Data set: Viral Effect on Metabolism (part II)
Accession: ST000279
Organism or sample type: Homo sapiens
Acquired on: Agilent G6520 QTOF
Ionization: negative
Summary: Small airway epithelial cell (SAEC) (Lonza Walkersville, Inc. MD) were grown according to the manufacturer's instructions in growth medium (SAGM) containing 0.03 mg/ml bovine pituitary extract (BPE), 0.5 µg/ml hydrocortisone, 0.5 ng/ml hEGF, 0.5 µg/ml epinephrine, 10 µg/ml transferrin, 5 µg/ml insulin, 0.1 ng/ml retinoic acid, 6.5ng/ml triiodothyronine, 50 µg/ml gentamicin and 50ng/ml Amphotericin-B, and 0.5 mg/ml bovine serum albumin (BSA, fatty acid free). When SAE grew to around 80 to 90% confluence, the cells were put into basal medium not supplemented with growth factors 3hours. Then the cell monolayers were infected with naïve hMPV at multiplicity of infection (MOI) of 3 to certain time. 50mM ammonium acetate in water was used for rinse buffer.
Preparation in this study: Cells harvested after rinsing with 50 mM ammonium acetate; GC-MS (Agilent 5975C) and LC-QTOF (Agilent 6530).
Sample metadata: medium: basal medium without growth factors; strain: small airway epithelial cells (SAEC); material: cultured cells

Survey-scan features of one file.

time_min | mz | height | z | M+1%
2.39 | 790.556 | 3.0e4 | 1 | 48
2.39 | 816.574 | 2.4e4 | 1 | 48
2.39 | 844.605 | 1.9e4 | 1 | 53
2.39 | 776.576 | 1.3e4 | 1 | 53
2.39 | 788.546 | 9.0e3 | 1 | 44
2.39 | 759.565 | 6.0e3 | 1 | 55
2.41 | 233.155 | 2.0e4 | 1 | 25
2.42 | 439.077 | 5.8e3 | - | -
2.47 | 367.105 | 1.6e4 | 1 | 15
2.47 | 607.263 | 1.4e4 | 1 | 29
2.47 | 404.104 | 8.7e3 | - | -
2.49 | 364.094 | 6.0e3 | - | -
2.52 | 766.537 | 1.1e4 | 1 | 48
2.54 | 750.543 | 2.0e4 | 1 | 45
2.54 | 752.558 | 1.9e4 | 1 | 52
2.54 | 748.527 | 1.5e4 | 1 | 53
2.54 | 768.552 | 1.0e4 | 1 | 44
2.56 | 742.538 | 4.5e4 | 1 | 47
2.56 | 724.527 | 3.1e4 | 1 | 44
2.56 | 726.542 | 2.7e4 | 1 | 43
2.56 | 722.511 | 1.7e4 | 1 | 52
2.56 | 740.522 | 1.5e4 | 1 | 49
2.56 | 253.075 | 1.0e4 | - | -
2.57 | 385.073 | 6.6e3 | - | -
2.61 | 714.507 | 3.9e4 | 1 | 45
2.61 | 728.555 | 1.0e4 | 1 | 42
2.61 | 696.496 | 8.5e3 | 1 | 50
2.62 | 698.511 | 2.9e4 | 1 | 43
2.62 | 716.521 | 2.8e4 | 1 | 40
2.64 | 700.527 | 7.3e4 | 1 | 41
2.64 | 672.496 | 3.3e4 | 1 | 41
2.64 | 688.491 | 1.7e4 | 1 | 39
2.64 | 686.477 | 9.5e3 | 1 | 46
2.66 | 207.070 | 1.6e5 | 1 | 13
2.67 | 1042.644 | 1.1e4 | 1 | 55
2.67 | 1014.614 | 5.6e3 | 1 | 52
2.72 | 794.949 | 5.2e3 | 1 | 21
2.82 | 530.288 | 6.6e3 | 1 | 36
2.84 | 506.288 | 1.7e4 | 1 | 28
2.84 | 388.153 | 5.8e3 | 1 | 30
2.89 | 823.546 | 6.7e3 | 1 | 46
2.91 | 248.974 | 1.9e4 | - | -
2.92 | 799.547 | 4.5e4 | 1 | 45
2.92 | 797.532 | 4.1e4 | 1 | 46
2.92 | 795.517 | 1.9e4 | 1 | 47
2.92 | 1176.235 | 6.5e3 | 1 | 36
2.96 | 773.533 | 1.7e5 | 1 | 44
2.96 | 771.517 | 8.0e4 | 1 | 45
2.96 | 769.501 | 1.9e4 | 1 | 51
2.99 | 745.501 | 8.4e4 | 1 | 42
2.99 | 743.487 | 2.3e4 | 1 | 48
2.99 | 464.313 | 1.2e4 | - | -
2.99 | 749.524 | 8.0e3 | 1 | 40
3.02 | 719.485 | 2.1e4 | 1 | 45
3.02 | 717.471 | 1.2e4 | 1 | 43
3.02 | 480.308 | 1.1e4 | 1 | 28
3.02 | 502.290 | 5.3e3 | - | -
3.04 | 473.281 | 5.9e3 | - | -
3.06 | 421.226 | 1.2e5 | 1 | 23
3.06 | 462.297 | 1.1e4 | 1 | 33
3.06 | 763.342 | 8.9e3 | 1 | 39
3.06 | 469.282 | 6.4e3 | 1 | 31
3.07 | 478.292 | 2.1e4 | 1 | 30
3.07 | 425.257 | 1.0e4 | 1 | 30
3.09 | 436.282 | 2.5e4 | 1 | 24
3.09 | 321.210 | 2.1e4 | 1 | 20
3.09 | 381.231 | 1.6e4 | 1 | 22
3.09 | 286.103 | 5.5e3 | - | -
3.09 | 330.981 | 5.3e3 | - | -
3.11 | 747.516 | 6.0e4 | 1 | 46
3.11 | 337.207 | 2.0e4 | 1 | 20
3.14 | 307.191 | 5.7e3 | 1 | 19
3.16 | 441.253 | 5.4e3 | 1 | 32
3.17 | 465.303 | 4.7e4 | 1 | 31
3.17 | 353.200 | 1.8e4 | 1 | 19
3.17 | 397.226 | 1.0e4 | 1 | 32
3.17 | 280.984 | 7.1e3 | - | -
3.19 | 293.179 | 1.0e5 | 1 | 16
3.19 | 635.294 | 8.7e3 | 1 | 30
3.21 | 299.133 | 8.9e3 | 1 | 23
3.21 | 428.234 | 5.2e3 | 1 | 34
3.22 | 309.174 | 2.4e4 | - | -
3.22 | 450.263 | 6.3e3 | - | -
3.24 | 279.162 | 5.3e3 | - | -
3.29 | 230.987 | 7.0e3 | - | -
3.31 | 400.201 | 1.7e4 | - | -
3.31 | 339.200 | 1.7e4 | 1 | 23
3.31 | 271.085 | 6.5e3 | 1 | 22
3.31 | 479.285 | 5.8e3 | - | -
3.32 | 265.148 | 2.6e5 | 1 | 14
3.36 | 356.173 | 5.2e3 | - | -
3.37 | 134.048 | 2.6e5 | - | -
3.37 | 472.198 | 1.3e4 | - | -
3.37 | 393.373 | 5.6e3 | 1 | 33
3.37 | 303.201 | 5.2e3 | - | -
3.39 | 130.088 | 2.0e5 | 1 | 7
3.39 | 325.184 | 6.6e4 | 1 | 21
3.39 | 367.357 | 1.0e4 | 1 | 26
3.41 | 366.109 | 1.1e4 | - | -
3.42 | 367.105 | 4.5e4 | 1 | 17
3.42 | 399.111 | 1.4e4 | - | -
3.44 | 135.050 | 1.9e4 | - | -
3.46 | 311.168 | 7.1e4 | 1 | 22
3.46 | 365.341 | 1.1e4 | 1 | 27
3.47 | 310.147 | 2.0e4 | - | -
3.47 | 529.157 | 8.4e3 | - | -
3.49 | 198.075 | 1.5e4 | - | -
3.49 | 269.148 | 8.7e3 | 1 | 18
3.49 | 101.025 | 6.0e3 | - | -
3.51 | 113.025 | 1.1e4 | - | -
3.51 | 275.169 | 6.0e3 | 1 | 21
3.52 | 217.030 | 1.0e4 | - | -
3.52 | 143.035 | 6.6e3 | - | -
3.52 | 210.075 | 6.3e3 | - | -
3.54 | 215.033 | 2.7e4 | - | -
3.54 | 161.046 | 1.0e4 | - | -
3.56 | 179.056 | 1.0e5 | - | -
3.56 | 297.147 | 4.8e4 | 1 | 19
3.56 | 336.250 | 6.3e3 | - | -
3.56 | 337.309 | 5.9e3 | 1 | 25
3.57 | 71.015 | 5.2e3 | - | -
3.59 | 296.135 | 1.7e5 | - | -
3.59 | 89.025 | 2.7e4 | 1 | 4
3.61 | 180.060 | 7.8e3 | - | -
3.62 | 311.295 | 7.4e3 | 1 | 23
3.62 | 915.595 | 7.0e3 | 1 | 54
3.62 | 913.579 | 7.0e3 | 1 | 58
3.67 | 887.565 | 2.7e5 | 1 | 49
3.69 | 885.549 | 1.0e5 | 1 | 50
3.69 | 873.579 | 8.1e3 | 1 | 52
3.71 | 883.533 | 1.4e4 | 1 | 56
3.71 | 871.567 | 6.0e3 | 1 | 54
3.72 | 309.279 | 6.6e3 | 1 | 32
3.74 | 845.553 | 1.2e4 | 1 | 51
3.76 | 863.562 | 8.0e4 | 1 | 42
3.76 | 307.263 | 6.7e3 | 1 | 28
3.76 | 463.324 | 5.4e3 | 1 | 35
3.77 | 861.549 | 1.7e5 | 1 | 46
3.77 | 859.533 | 9.7e4 | 1 | 51
3.77 | 847.565 | 9.0e3 | 1 | 47
3.77 | 305.248 | 6.9e3 | 1 | 26
3.77 | 495.335 | 6.5e3 | 1 | 42
3.79 | 283.265 | 8.4e5 | 1 | 19
3.81 | 857.517 | 1.7e4 | 1 | 52
3.81 | 509.349 | 1.2e4 | 1 | 36
3.81 | 379.251 | 1.1e4 | 1 | 24
3.81 | 477.323 | 6.3e3 | 1 | 36
3.84 | 328.228 | 6.8e3 | - | -
3.86 | 835.533 | 1.3e5 | 1 | 45
3.86 | 819.536 | 7.2e3 | 1 | 47
3.87 | 281.249 | 9.7e4 | 1 | 20
3.87 | 831.502 | 1.5e4 | 1 | 45
3.87 | 821.550 | 9.0e3 | 1 | 55
3.89 | 833.518 | 1.2e5 | 1 | 47
3.89 | 166.051 | 6.1e3 | - | -
3.91 | 269.246 | 1.2e4 | 1 | 21
3.91 | 310.135 | 1.0e4 | - | -
3.92 | 279.233 | 1.4e4 | 1 | 24
3.94 | 807.502 | 6.2e4 | 1 | 46
3.94 | 793.522 | 7.1e3 | - | -
3.97 | 805.486 | 1.5e4 | 1 | 46
3.99 | 255.234 | 6.4e5 | 1 | 17
3.99 | 467.302 | 5.2e3 | 1 | 36
4.01 | 297.244 | 2.0e4 | 1 | 20
4.01 | 481.318 | 1.1e4 | 1 | 31
4.01 | 351.221 | 8.6e3 | 1 | 27
4.01 | 449.292 | 5.7e3 | 1 | 34
4.02 | 779.470 | 5.4e3 | 1 | 48
4.04 | 253.218 | 3.2e4 | 1 | 19
4.04 | 358.241 | 9.9e3 | - | -
4.07 | 509.289 | 1.8e4 | 1 | 28
4.07 | 241.218 | 1.4e4 | - | -
4.07 | 234.043 | 8.3e3 | - | -
4.11 | 116.072 | 2.4e6 | 1 | 6
4.11 | 343.141 | 1.5e4 | - | -
4.12 | 343.157 | 1.6e4 | - | -
4.12 | 256.136 | 9.5e3 | 1 | 17
4.12 | 314.105 | 7.9e3 | 1 | 30
4.16 | 328.143 | 6.9e4 | 1 | 18
4.16 | 193.054 | 2.0e4 | 1 | 16
4.17 | 255.133 | 7.2e4 | - | -
4.17 | 271.104 | 1.8e4 | - | -
4.17 | 344.155 | 5.6e3 | - | -
4.17 | 249.049 | 5.3e3 | - | -
4.17 | 346.131 | 5.2e3 | - | -
4.19 | 458.187 | 2.7e5 | 1 | 20
4.19 | 377.085 | 1.5e5 | - | -
4.19 | 342.145 | 7.6e4 | - | -
4.19 | 379.082 | 5.3e4 | 1 | 16
4.19 | 156.065 | 1.2e4 | - | -
4.19 | 496.144 | 6.8e3 | - | -
4.21 | 597.248 | 1.4e4 | 1 | 29
4.22 | 227.202 | 3.2e4 | 1 | 16
4.24 | 269.217 | 9.2e3 | - | -
4.26 | 176.045 | 2.7e4 | - | -
4.26 | 378.089 | 2.0e4 | - | -
4.29 | 480.169 | 3.3e4 | 1 | 22
4.29 | 502.152 | 5.9e3 | - | -
4.31 | 175.044 | 2.2e5 | - | -
4.32 | 343.115 | 1.8e4 | - | -
4.34 | 299.259 | 8.4e4 | 1 | 20
4.37 | 341.109 | 5.6e5 | 1 | 13
4.37 | 822.285 | 9.3e3 | - | -
4.39 | 235.044 | 1.0e4 | - | -
4.41 | 721.180 | 5.2e3 | 1 | 30
4.42 | 683.224 | 7.9e4 | 1 | 28
4.44 | 401.129 | 4.2e4 | 1 | 18
4.44 | 199.171 | 9.4e3 | 1 | 15
4.46 | 404.104 | 3.7e4 | 1 | 17
4.46 | 705.206 | 2.2e4 | 1 | 31
4.46 | 399.071 | 6.0e3 | - | -
4.47 | 343.118 | 1.7e4 | - | -
4.47 | 311.169 | 5.4e3 | - | -
4.49 | 607.263 | 2.4e4 | 1 | 29
4.49 | 221.028 | 1.5e4 | 1 | 20
4.49 | 456.172 | 8.0e3 | 1 | 28
4.51 | 363.091 | 3.8e4 | - | -
4.54 | 423.109 | 6.0e3 | 1 | 26
4.57 | 114.057 | 3.6e4 | - | -
4.69 | 164.072 | 3.5e4 | 1 | 12
4.69 | 545.199 | 5.2e3 | - | -
4.72 | 148.044 | 2.0e4 | 1 | 10
4.86 | 415.154 | 5.4e3 | 1 | 35
4.91 | 225.072 | 1.3e4 | 1 | 16
4.92 | 253.121 | 8.5e3 | - | -
4.94 | 203.083 | 9.8e4 | 1 | 14
4.94 | 285.101 | 3.3e4 | 1 | 18
4.99 | 157.124 | 1.7e4 | 1 | 13
5.06 | 1151.705 | 1.0e4 | 1 | 66
5.06 | 249.037 | 7.0e3 | - | -
5.12 | 129.057 | 1.6e4 | - | -
5.19 | 285.047 | 9.0e3 | - | -
5.19 | 138.020 | 7.0e3 | - | -
5.32 | 247.051 | 1.5e4 | - | -
5.34 | 599.320 | 1.1e4 | - | -
5.56 | 253.020 | 5.6e3 | - | -
5.72 | 249.035 | 8.1e3 | - | -
5.77 | 135.032 | 7.8e3 | 1 | 12
5.79 | 233.046 | 1.5e4 | - | -
5.84 | 842.589 | 6.9e3 | 1 | 49
5.86 | 840.573 | 7.3e3 | 1 | 50
5.86 | 838.557 | 5.5e3 | 1 | 46
5.96 | 249.038 | 6.6e3 | - | -
5.97 | 812.543 | 2.2e4 | 1 | 45
6.04 | 814.557 | 1.4e4 | - | -
6.09 | 815.561 | 6.9e3 | - | -
6.12 | 811.529 | 6.4e3 | - | -
6.17 | 271.085 | 7.0e3 | - | -
6.19 | 810.525 | 1.3e4 | - | -
6.21 | 248.973 | 1.4e4 | - | -
6.24 | 788.543 | 8.2e4 | 1 | 43
6.24 | 267.075 | 9.2e3 | - | -
6.31 | 786.528 | 5.4e4 | 1 | 47
6.31 | 808.509 | 6.7e3 | 1 | 54
6.32 | 180.067 | 1.3e4 | 1 | 17
6.32 | 784.511 | 8.0e3 | - | -
6.39 | 782.493 | 5.8e3 | 1 | 50
6.42 | 249.042 | 6.1e3 | - | -
6.47 | 183.017 | 5.2e3 | - | -
6.51 | 760.512 | 6.4e4 | 1 | 42
6.57 | 759.499 | 1.0e4 | - | -
6.62 | 758.496 | 2.1e4 | - | -
6.64 | 351.072 | 5.2e3 | 1 | 24
6.67 | 127.051 | 6.9e4 | - | -
6.69 | 128.038 | 2.3e4 | - | -
6.69 | 329.086 | 1.2e4 | - | -
6.71 | 145.062 | 7.7e5 | 1 | 6
6.72 | 481.162 | 3.3e4 | 1 | 22
6.74 | 313.113 | 1.7e5 | 1 | 13
6.74 | 357.128 | 2.2e4 | - | -
6.74 | 109.041 | 6.7e3 | - | -
6.74 | 497.136 | 5.6e3 | 1 | 28
6.76 | 343.094 | 1.2e4 | - | -
6.77 | 649.214 | 1.1e4 | - | -
6.79 | 732.480 | 1.2e4 | 1 | 46
6.82 | 147.066 | 6.9e3 | - | -
6.92 | 671.195 | 7.2e3 | - | -
6.92 | 164.035 | 7.1e3 | - | -
6.97 | 242.076 | 7.3e3 | 1 | 21
7.36 | 167.044 | 8.4e4 | - | -
7.36 | 273.008 | 1.2e4 | - | -
7.36 | 247.051 | 6.0e3 | - | -
7.41 | 263.033 | 6.9e3 | - | -
7.61 | 118.051 | 1.5e4 | - | -
7.62 | 286.102 | 1.2e4 | - | -
7.66 | 168.047 | 6.2e3 | - | -
7.69 | 344.095 | 6.6e3 | - | -
7.76 | 397.071 | 9.5e3 | - | -
7.76 | 257.047 | 7.9e3 | - | -
7.77 | 693.177 | 5.4e3 | - | -
7.77 | 336.097 | 5.3e3 | - | -
7.79 | 341.155 | 6.6e3 | - | -
7.81 | 503.144 | 1.7e4 | - | -
7.81 | 547.114 | 7.6e3 | - | -
7.82 | 357.076 | 2.7e4 | - | -
7.82 | 463.040 | 7.7e3 | - | -
7.84 | 322.112 | 2.0e4 | - | -
7.86 | 525.126 | 1.2e4 | 1 | 23
7.87 | 335.094 | 3.7e4 | - | -
7.87 | 417.096 | 6.5e3 | - | -
7.92 | 154.062 | 7.5e4 | 1 | 9
7.92 | 272.086 | 1.1e4 | - | -
7.92 | 391.070 | 5.9e3 | 1 | 20
7.94 | 227.065 | 6.3e4 | 1 | 9
7.96 | 395.114 | 9.8e3 | - | -
7.96 | 289.066 | 6.9e3 | - | -
7.99 | 331.050 | 8.9e3 | - | -
8.01 | 249.046 | 2.3e4 | 1 | 11
8.02 | 131.046 | 5.4e3 | - | -
8.04 | 309.069 | 1.6e4 | - | -
8.07 | 257.070 | 1.8e4 | - | -
8.09 | 89.025 | 6.1e3 | - | -
8.12 | 393.054 | 6.0e3 | 1 | 16
8.14 | 371.067 | 9.4e3 | - | -
8.16 | 176.984 | 1.1e4 | - | -
8.17 | 253.071 | 6.1e3 | - | -
8.19 | 205.019 | 1.0e4 | - | -
8.21 | 225.002 | 8.2e3 | - | -
8.21 | 289.070 | 5.7e3 | - | -
8.21 | 330.974 | 5.7e3 | - | -
8.22 | 203.020 | 2.8e4 | - | -
8.24 | 223.020 | 5.4e3 | - | -
8.26 | 59.015 | 2.5e4 | 1 | 3
8.27 | 141.017 | 8.7e4 | - | -
8.29 | 246.981 | 6.4e3 | - | -
8.29 | 305.022 | 6.0e3 | - | -
8.31 | 247.041 | 1.9e4 | 1 | 14
8.31 | 171.027 | 8.1e3 | - | -
8.32 | 212.021 | 7.9e3 | - | -
8.32 | 146.983 | 5.5e3 | - | -
8.34 | 181.002 | 5.7e3 | - | -
8.37 | 131.081 | 6.1e3 | - | -
8.39 | 173.104 | 1.9e4 | - | -
8.42 | 187.042 | 1.7e4 | - | -
8.42 | 116.972 | 8.0e3 | - | -
8.42 | 186.043 | 6.2e3 | - | -
8.42 | 92.928 | 5.8e3 | - | -
8.49 | 449.161 | 1.4e4 | - | -
8.62 | 319.029 | 6.3e3 | - | -
8.67 | 357.017 | 5.4e3 | - | -
8.71 | 341.075 | 1.1e4 | 1 | 16
8.72 | 577.111 | 6.1e3 | 1 | 25
8.74 | 240.092 | 9.0e3 | - | -
8.76 | 259.073 | 4.4e4 | 1 | 12
8.76 | 377.050 | 7.8e3 | - | -
8.76 | 374.990 | 6.2e3 | - | -
8.77 | 476.189 | 1.7e4 | - | -
8.77 | 317.032 | 1.6e4 | - | -
8.77 | 873.169 | 1.1e4 | - | -
8.77 | 392.159 | 9.1e3 | 1 | 24
8.77 | 412.963 | 8.0e3 | - | -
8.77 | 349.104 | 7.8e3 | - | -
8.77 | 298.049 | 7.3e3 | - | -
8.79 | 1017.333 | 1.9e4 | 1 | 43
8.79 | 816.213 | 7.7e3 | - | -
8.79 | 1133.250 | 5.3e3 | 1 | 47
8.82 | 237.105 | 1.9e6 | - | -
8.82 | 207.082 | 5.7e4 | 1 | 14
8.82 | 757.290 | 4.5e4 | 1 | 32
8.82 | 815.251 | 2.6e4 | - | -
8.82 | 193.067 | 1.1e4 | - | -
8.82 | 671.081 | 1.0e4 | - | -
8.82 | 392.181 | 9.6e3 | - | -
8.82 | 414.164 | 8.8e3 | - | -
8.84 | 187.054 | 1.4e4 | - | -
8.84 | 320.114 | 1.0e4 | - | -
8.84 | 248.987 | 9.3e3 | - | -
8.86 | 237.244 | 1.1e5 | - | -
8.86 | 475.215 | 7.2e4 | - | -
8.86 | 555.158 | 4.6e4 | - | -
8.86 | 355.025 | 1.7e4 | - | -
8.86 | 873.213 | 1.2e4 | 1 | 32
8.86 | 176.056 | 1.1e4 | - | -
8.86 | 1018.386 | 8.4e3 | - | -
8.86 | 249.053 | 8.1e3 | - | -
8.86 | 349.124 | 7.8e3 | - | -
8.86 | 1077.343 | 5.2e3 | - | -
8.87 | 295.066 | 2.0e5 | - | -
8.87 | 613.119 | 2.3e4 | - | -
8.87 | 817.249 | 1.3e4 | - | -
8.87 | 673.078 | 1.2e4 | - | -
8.87 | 410.989 | 1.0e4 | - | -
8.87 | 377.072 | 8.9e3 | - | -
8.87 | 261.076 | 7.5e3 | - | -
8.87 | 933.173 | 7.0e3 | - | -
8.87 | 500.199 | 6.4e3 | - | -
8.87 | 470.947 | 6.3e3 | - | -
8.87 | 577.141 | 5.7e3 | - | -
8.92 | 392.159 | 7.8e3 | 1 | 24
8.97 | 173.104 | 1.5e4 | - | -
9.04 | 377.050 | 8.3e3 | - | -
9.07 | 131.046 | 6.7e3 | - | -
9.11 | 374.989 | 6.7e3 | 1 | 15
9.34 | 116.972 | 7.9e3 | - | -
9.46 | 731.002 | 1.1e4 | - | -
9.49 | 729.005 | 7.9e3 | - | -
9.51 | 92.928 | 6.8e3 | - | -
9.59 | 197.807 | 6.6e3 | - | -
9.61 | 673.044 | 1.9e4 | - | -
9.62 | 615.085 | 2.8e4 | - | -
